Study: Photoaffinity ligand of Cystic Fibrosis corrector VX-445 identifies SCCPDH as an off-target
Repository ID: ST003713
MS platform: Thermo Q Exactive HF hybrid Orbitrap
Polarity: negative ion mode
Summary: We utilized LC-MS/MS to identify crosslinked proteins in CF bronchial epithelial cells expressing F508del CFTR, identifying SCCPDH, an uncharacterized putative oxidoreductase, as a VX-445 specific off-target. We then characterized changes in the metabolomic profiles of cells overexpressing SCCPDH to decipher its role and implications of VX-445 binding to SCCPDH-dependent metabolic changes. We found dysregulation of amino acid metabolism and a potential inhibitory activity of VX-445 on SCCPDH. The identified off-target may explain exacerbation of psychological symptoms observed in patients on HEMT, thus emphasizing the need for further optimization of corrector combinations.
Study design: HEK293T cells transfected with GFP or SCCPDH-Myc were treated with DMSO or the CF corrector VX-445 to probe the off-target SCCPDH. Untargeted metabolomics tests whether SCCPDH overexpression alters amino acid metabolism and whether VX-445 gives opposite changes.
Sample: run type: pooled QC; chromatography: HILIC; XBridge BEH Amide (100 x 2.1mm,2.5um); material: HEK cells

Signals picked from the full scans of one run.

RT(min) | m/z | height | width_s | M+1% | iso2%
1.33 | 341.161 | 2.6e4 | 4 | - | -
1.33 | 346.031 | 5.6e4 | 3 | - | -
1.33 | 214.993 | 2.7e4 | 24 | - | -
1.33 | 377.022 | 2.7e4 | 10 | - | -
1.33 | 467.014 | 2.5e4 | 13 | - | -
1.33 | 364.042 | 2.5e4 | 4 | - | -
1.34 | 106.041 | 1.8e5 | 3 | - | -
1.34 | 199.097 | 1.0e5 | 5 | - | -
1.34 | 373.010 | 6.1e4 | 21 | - | -
1.34 | 227.092 | 5.8e4 | 6 | - | -
1.34 | 491.163 | 5.0e4 | 3 | - | -
1.34 | 347.029 | 4.0e4 | 3 | - | -
1.34 | 302.005 | 3.4e4 | 8 | - | -
1.34 | 128.996 | 3.2e4 | 30 | - | -
1.34 | 204.989 | 3.1e4 | 16 | - | -
1.34 | 304.987 | 2.9e4 | 11 | - | -
1.34 | 301.129 | 2.7e4 | 13 | - | -
1.34 | 559.022 | 2.5e4 | 3 | - | -
1.34 | 353.014 | 1.5e5 | 4 | 19 | -
1.34 | 187.133 | 6.4e4 | 5 | - | -
1.34 | 257.140 | 5.6e4 | 6 | - | -
1.34 | 97.066 | 5.6e4 | 10 | - | -
1.34 | 127.039 | 5.2e4 | 4 | - | -
1.34 | 429.011 | 4.7e4 | 4 | - | -
1.34 | 157.086 | 4.4e4 | 14 | - | -
1.34 | 155.107 | 3.6e4 | 5 | - | -
1.34 | 365.182 | 3.0e4 | 5 | - | -
1.34 | 461.240 | 2.8e4 | 9 | - | -
1.34 | 271.155 | 2.6e4 | 6 | - | -
1.35 | 375.024 | 1.2e5 | 11 | 31 | -
1.35 | 510.990 | 4.4e4 | 5 | - | -
1.35 | 465.234 | 4.1e4 | 9 | - | -
1.35 | 421.208 | 3.2e4 | 8 | - | -
1.35 | 567.267 | 3.1e4 | 6 | - | -
1.35 | 298.996 | 2.5e4 | 13 | - | -
1.35 | 326.989 | 2.5e4 | 13 | - | -
1.35 | 201.113 | 1.8e5 | 4 | 11 | -
1.35 | 333.156 | 1.0e5 | 5 | - | -
1.35 | 505.010 | 8.4e4 | 6 | 25 | 56
1.35 | 380.033 | 7.4e4 | 4 | - | -
1.35 | 155.071 | 6.9e4 | 9 | - | -
1.35 | 213.015 | 6.4e4 | 4 | - | -
1.35 | 315.145 | 6.0e4 | 6 | - | -
1.35 | 557.922 | 4.0e4 | 5 | - | -
1.35 | 319.002 | 3.9e4 | 16 | - | -
1.35 | 162.982 | 3.6e4 | 13 | - | -
1.35 | 393.177 | 3.5e4 | 4 | - | -
1.35 | 245.139 | 2.7e4 | 6 | - | -
1.35 | 300.992 | 2.7e4 | 13 | - | -
1.35 | 547.022 | 2.7e4 | 19 | - | -
1.35 | 420.196 | 2.5e4 | 3 | - | -
1.35 | 386.990 | 2.5e4 | 12 | - | -
1.35 | 317.124 | 1.0e5 | 4 | - | -
1.35 | 305.124 | 5.2e4 | 5 | - | -
1.35 | 347.171 | 4.3e4 | 7 | - | -
1.36 | 345.156 | 1.3e5 | 5 | 19 | -
1.36 | 289.129 | 9.8e4 | 6 | - | -
1.36 | 317.161 | 9.1e4 | 6 | 16 | -
1.36 | 493.229 | 6.2e4 | 10 | - | -
1.36 | 271.119 | 4.9e4 | 9 | - | -
1.36 | 481.229 | 4.3e4 | 8 | - | -
1.36 | 532.029 | 4.2e4 | 4 | 35 | -
1.36 | 257.103 | 3.8e4 | 9 | - | -
1.36 | 456.031 | 3.5e4 | 4 | - | -
1.36 | 379.161 | 3.5e4 | 8 | - | -
1.36 | 269.140 | 3.0e4 | 9 | - | -
1.36 | 141.091 | 2.6e4 | 5 | - | -
1.36 | 419.192 | 1.1e5 | 9 | - | -
1.36 | 185.081 | 9.1e4 | 9 | - | -
1.36 | 407.192 | 8.2e4 | 6 | - | -
1.36 | 391.198 | 7.3e4 | 7 | 28 | -
1.36 | 87.009 | 6.7e4 | 12 | - | -
1.36 | 583.026 | 3.3e4 | 4 | - | -
1.36 | 363.166 | 2.9e4 | 11 | - | -
1.36 | 519.026 | 2.8e4 | 20 | - | -
1.37 | 241.108 | 1.1e5 | 7 | - | -
1.37 | 273.135 | 8.1e4 | 9 | - | -
1.37 | 235.000 | 2.7e4 | 20 | - | -
1.38 | 228.160 | 2.4e5 | 4 | 13 | -
1.38 | 169.086 | 3.3e4 | 11 | - | -
1.38 | 255.124 | 2.7e4 | 11 | - | -
1.38 | 108.045 | 3.9e4 | 3 | - | -
1.38 | 125.096 | 3.4e4 | 5 | - | -
1.38 | 257.005 | 2.5e4 | 12 | - | -
1.38 | 331.140 | 4.5e4 | 6 | - | -
1.38 | 152.996 | 4.2e4 | 30 | - | -
1.39 | 135.970 | 7.3e4 | 4 | - | -
1.39 | 239.129 | 4.4e4 | 4 | - | -
1.39 | 227.129 | 9.5e4 | 4 | - | -
1.39 | 329.161 | 3.8e4 | 10 | - | -
1.40 | 348.990 | 6.8e4 | 4 | - | -
1.40 | 159.102 | 6.0e4 | 6 | - | -
1.41 | 236.096 | 1.1e5 | 3 | - | -
1.41 | 214.145 | 2.3e5 | 3 | 12 | -
1.42 | 157.871 | 3.1e4 | 4 | - | -
1.42 | 180.878 | 4.0e4 | 2 | - | -
1.43 | 436.971 | 4.7e4 | 6 | 31 | -
1.43 | 209.004 | 4.4e4 | 19 | - | -
1.43 | 458.010 | 3.3e4 | 2 | - | -
1.43 | 297.171 | 3.2e4 | 3 | - | -
